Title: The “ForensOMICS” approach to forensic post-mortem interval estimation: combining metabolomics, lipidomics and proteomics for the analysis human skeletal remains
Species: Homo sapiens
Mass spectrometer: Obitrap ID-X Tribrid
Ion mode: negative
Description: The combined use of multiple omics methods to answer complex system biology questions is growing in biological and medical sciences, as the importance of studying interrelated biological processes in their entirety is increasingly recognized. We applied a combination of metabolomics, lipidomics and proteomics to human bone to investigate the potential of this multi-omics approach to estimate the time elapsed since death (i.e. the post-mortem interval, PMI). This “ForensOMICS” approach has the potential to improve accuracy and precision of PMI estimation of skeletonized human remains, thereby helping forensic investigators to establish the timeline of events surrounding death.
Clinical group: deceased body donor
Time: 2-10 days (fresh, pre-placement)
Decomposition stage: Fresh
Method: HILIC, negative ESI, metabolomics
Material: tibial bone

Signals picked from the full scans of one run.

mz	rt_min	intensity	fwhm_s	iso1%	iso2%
797.398	6.91	3.8e4	9	-	-
908.688	6.91	3.8e4	10	-	-
469.127	6.91	3.5e4	47	-	-
764.541	6.92	1.4e5	5	56	21
1033.712	6.92	4.9e4	18	-	-
727.387	6.92	4.4e4	34	-	-
929.630	6.92	3.7e4	6	86	-
1139.227	6.93	4.9e4	4	92	79
977.682	6.93	3.9e4	7	-	-
1017.219	6.94	1.3e5	6	84	45
1015.220	6.94	1.1e5	5	88	-
1042.239	6.94	1.1e5	5	103	85
787.532	6.94	5.0e4	4	-	-
706.597	6.94	4.5e4	7	64	-
370.159	6.94	3.5e4	37	-	-
753.586	6.95	9.2e4	6	55	-
720.408	6.95	4.2e4	32	-	-
851.657	6.95	3.9e4	3	-	-
833.571	6.95	3.8e4	7	-	-
959.523	6.95	3.8e4	5	-	-
684.548	6.95	3.7e4	5	-	-
923.675	6.96	7.8e4	15	94	-
965.540	6.96	6.9e4	5	55	-
783.571	6.96	4.8e4	9	56	-
839.619	6.96	3.8e4	8	-	-
897.554	6.97	1.6e5	5	46	16
810.569	6.97	8.3e4	9	-	-
751.550	6.97	5.5e4	4	-	-
891.535	6.97	5.0e4	6	-	-
819.539	6.97	4.7e4	4	-	-
1033.527	6.97	4.2e4	7	-	-
701.554	6.99	5.4e4	6	66	-
832.564	6.99	3.6e4	6	-	-
811.627	6.99	7.3e4	5	-	-
887.660	6.99	6.1e4	18	-	-
857.645	6.99	3.6e4	7	-	-
821.572	6.99	3.5e4	7	-	-
790.554	7.00	1.3e5	10	44	19
852.625	7.00	1.0e5	31	-	-
605.334	7.00	4.1e4	33	-	-
789.586	7.01	1.2e5	8	-	-
1017.681	7.01	7.8e4	11	65	-
439.282	7.01	5.9e4	32	-	-
869.650	7.02	6.4e4	6	47	-
772.547	7.02	4.6e4	6	-	-
875.618	7.03	1.2e5	8	53	-
847.587	7.03	9.1e4	7	-	-
809.574	7.04	9.8e4	7	-	-
650.367	7.04	5.7e4	54	-	-
905.626	7.04	5.7e4	11	75	-
943.604	7.04	3.9e4	4	-	-
755.460	7.04	3.7e4	12	-	-
772.374	7.05	9.1e4	15	74	-
775.594	7.05	7.3e4	9	53	-
1044.700	7.05	4.6e4	14	47	-
681.528	7.06	1.5e5	6	48	-
519.388	7.06	7.0e4	77	-	-
633.341	7.06	6.1e4	35	-	-
848.590	7.06	4.6e4	6	-	-
796.628	7.06	4.6e4	11	-	-
648.368	7.07	1.0e5	53	-	-
527.288	7.07	6.0e4	59	-	-
606.322	7.07	5.5e4	54	-	-
1176.265	7.07	4.4e4	5	84	-
861.603	7.08	9.3e4	14	73	-
606.508	7.08	8.1e4	7	47	-
829.616	7.08	6.1e4	6	-	-
968.691	7.09	8.7e4	7	-	-
1011.708	7.09	8.3e4	8	83	53
941.590	7.09	8.3e4	6	54	-
841.592	7.09	7.5e4	7	-	-
559.305	7.09	6.2e4	12	-	-
676.391	7.09	5.5e4	48	-	-
623.498	7.09	5.2e4	5	-	-
586.324	7.09	4.7e4	12	-	-
755.545	7.09	4.1e4	9	-	-
651.368	7.09	3.6e4	12	-	-
561.302	7.10	7.8e4	9	-	-
868.612	7.10	7.0e4	6	-	-
817.576	7.10	4.4e4	18	-	-
839.618	7.10	3.7e4	6	-	-
556.492	7.11	1.8e5	5	35	-
825.606	7.11	1.4e5	25	65	-
954.685	7.11	1.4e5	7	-	-
978.686	7.11	1.0e5	8	-	-
1043.697	7.11	6.7e4	10	-	-
596.480	7.11	6.3e4	6	-	-
827.568	7.11	5.6e4	5	-	-
1009.578	7.11	4.6e4	5	-	-
852.581	7.11	4.4e4	5	69	-
829.502	7.11	4.4e4	5	-	-
1019.688	7.11	3.7e4	14	-	-
850.606	7.11	3.5e4	7	-	-
909.661	7.12	1.8e5	11	88	-
378.916	7.12	1.8e5	33	-	-
546.464	7.12	1.3e5	5	39	-
997.708	7.12	1.3e5	9	86	-
851.621	7.12	1.3e5	36	-	-
901.636	7.12	1.2e5	5	55	-
745.560	7.12	1.0e5	6	69	-
573.483	7.12	9.0e4	5	-	-
913.679	7.12	8.6e4	5	-	-
1024.726	7.12	6.8e4	6	102	-
835.589	7.12	6.7e4	8	55	-
856.613	7.12	6.1e4	5	-	-
588.895	7.12	5.8e4	26	-	-
689.511	7.12	5.6e4	4	-	-
737.552	7.12	5.1e4	9	-	-
840.565	7.12	4.0e4	16	-	-
826.566	7.12	3.9e4	4	-	-
878.510	7.12	3.7e4	7	-	-
379.278	7.13	1.7e5	9	-	-
931.685	7.13	1.5e5	8	69	-
384.933	7.13	1.5e5	33	-	-
1005.719	7.13	1.4e5	23	90	-
421.297	7.13	1.4e5	8	22	-
761.516	7.13	1.4e5	5	43	26
925.652	7.13	1.4e5	5	68	75
907.684	7.13	1.4e5	5	55	-
952.670	7.13	1.2e5	5	-	-
971.689	7.13	1.2e5	5	55	-
1039.760	7.13	1.0e5	7	70	40
969.687	7.13	9.8e4	8	57	-
842.596	7.13	9.3e4	8	64	-
775.532	7.13	8.9e4	5	48	-
948.680	7.13	8.6e4	5	-	-
929.673	7.13	8.1e4	5	-	-
411.268	7.13	7.7e4	7	-	-
582.878	7.13	7.0e4	31	-	-
882.630	7.13	6.5e4	8	-	-
445.220	7.13	6.3e4	7	-	-
362.939	7.13	5.9e4	11	-	-
857.620	7.13	5.8e4	5	68	-
880.657	7.13	5.7e4	5	-	-
1021.709	7.13	5.5e4	11	-	-
377.299	7.13	5.4e4	19	-	-
977.675	7.13	5.2e4	5	-	-
1013.738	7.13	4.9e4	5	89	102
890.677	7.13	4.5e4	15	-	-
1096.697	7.13	4.4e4	4	-	-
949.589	7.13	4.2e4	6	-	-
736.547	7.13	4.1e4	8	-	-
1056.754	7.13	4.0e4	4	-	-
1151.905	7.13	3.8e4	7	82	-
377.248	7.13	3.8e4	4	-	-
1029.726	7.13	3.8e4	8	-	-
899.622	7.14	1.9e5	6	59	-
919.685	7.14	1.9e5	23	69	-
865.637	7.14	1.6e5	7	75	-
939.702	7.14	1.5e5	7	56	-
1008.735	7.14	1.3e5	5	-	-
883.641	7.14	1.3e5	6	77	-
812.579	7.14	1.2e5	5	40	-
993.704	7.14	1.2e5	5	77	76
967.687	7.14	1.2e5	7	-	-
681.505	7.14	1.2e5	5	50	50
699.539	7.14	1.2e5	5	50	-
405.302	7.14	1.1e5	83	33	-
626.534	7.14	9.3e4	4	34	-
477.268	7.14	8.9e4	3	-	-
531.348	7.14	8.4e4	3	-	-
534.282	7.14	8.2e4	8	41	-
616.505	7.14	8.1e4	4	52	-
431.191	7.14	8.0e4	7	-	-
380.271	7.14	7.7e4	8	-	-
1004.701	7.14	7.3e4	8	-	-
796.596	7.14	6.6e4	6	-	-
1022.713	7.14	6.4e4	8	-	-
438.287	7.14	6.4e4	8	-	-
881.627	7.14	6.3e4	9	-	-
377.243	7.14	6.1e4	7	-	-
440.887	7.14	5.8e4	13	-	-
451.269	7.14	5.6e4	4	-	-
1016.718	7.14	5.5e4	4	98	-
1026.741	7.14	5.2e4	6	65	-
875.659	7.14	5.2e4	11	70	-
404.289	7.14	4.9e4	15	-	-
904.612	7.14	4.8e4	8	-	-
672.503	7.14	4.6e4	7	-	-
907.643	7.14	4.6e4	25	-	-
781.571	7.14	4.5e4	11	-	-
716.529	7.14	4.3e4	5	-	-
1017.578	7.14	3.9e4	4	-	-
814.559	7.14	3.7e4	10	-	-
447.216	7.14	3.7e4	4	-	-
886.611	7.14	3.7e4	5	-	-
645.485	7.14	3.6e4	5	-	-
569.334	7.15	1.8e5	38	43	15
753.547	7.15	1.4e5	8	46	-
446.904	7.15	1.2e5	30	-	-
855.608	7.15	9.6e4	5	-	-
514.891	7.15	9.6e4	32	-	-
955.606	7.15	9.3e4	6	54	-
815.574	7.15	8.3e4	7	-	-
520.908	7.15	7.8e4	29	-	-
951.663	7.15	7.4e4	7	-	-
1023.593	7.15	4.5e4	5	-	-
1066.780	7.15	4.3e4	13	-	-
508.874	7.15	3.9e4	23	-	-
869.618	7.15	3.8e4	5	-	-
